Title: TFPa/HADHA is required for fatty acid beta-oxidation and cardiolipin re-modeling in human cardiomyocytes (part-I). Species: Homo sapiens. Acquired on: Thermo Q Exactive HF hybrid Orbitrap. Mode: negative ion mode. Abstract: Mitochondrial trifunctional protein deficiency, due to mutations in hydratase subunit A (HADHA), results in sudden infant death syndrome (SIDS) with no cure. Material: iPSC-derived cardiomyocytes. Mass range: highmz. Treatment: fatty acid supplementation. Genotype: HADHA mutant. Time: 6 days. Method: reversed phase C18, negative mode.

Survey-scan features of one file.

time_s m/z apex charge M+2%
241 1830.0103 1.6e4 - -
242 1644.0667 1.2e5 1 58
242 1812.0388 8.9e4 1 61
242 1570.0582 7.8e4 1 50
242 1866.0440 7.4e4 1 -
242 1595.0593 6.3e4 - -
242 1732.0881 5.5e4 1 59
242 1889.0305 4.7e4 - -
242 1822.0417 4.0e4 - -
242 1894.0410 3.7e4 1 76
242 1768.3631 3.6e4 1 66
242 1852.0247 3.1e4 - -
242 1498.9550 2.9e4 - -
242 1948.0459 2.9e4 1 61
242 1910.0038 2.7e4 - -
242 1660.0749 2.4e4 1 -
242 1767.7001 2.1e4 1 60
242 1970.0298 1.9e4 1 -
242 1542.0237 1.6e4 1 105
242 1728.0560 9.4e4 1 76
242 1875.0519 8.4e4 1 35
242 1694.0541 8.4e4 1 23
242 1604.0257 7.4e4 1 100
242 1954.0649 4.5e4 1 56
242 1518.0289 3.2e4 1 47
242 1209.7262 3.1e4 - -
242 1826.0137 3.0e4 1 68
242 1768.3018 2.9e4 2 -
242 1617.0246 2.7e4 1 -
242 1891.0213 2.4e4 - -
242 1847.0000 2.2e4 - -
242 1871.0126 2.2e4 - -
242 1940.0491 2.1e4 1 58
242 1747.0769 1.8e4 - -
242 1835.0248 1.8e4 - -
242 1663.0726 1.7e4 1 43
242 1582.0520 1.7e4 - -
242 1780.0571 1.6e4 1 -
242 1769.3092 3.4e4 1 -
242 1933.0062 2.2e4 - -
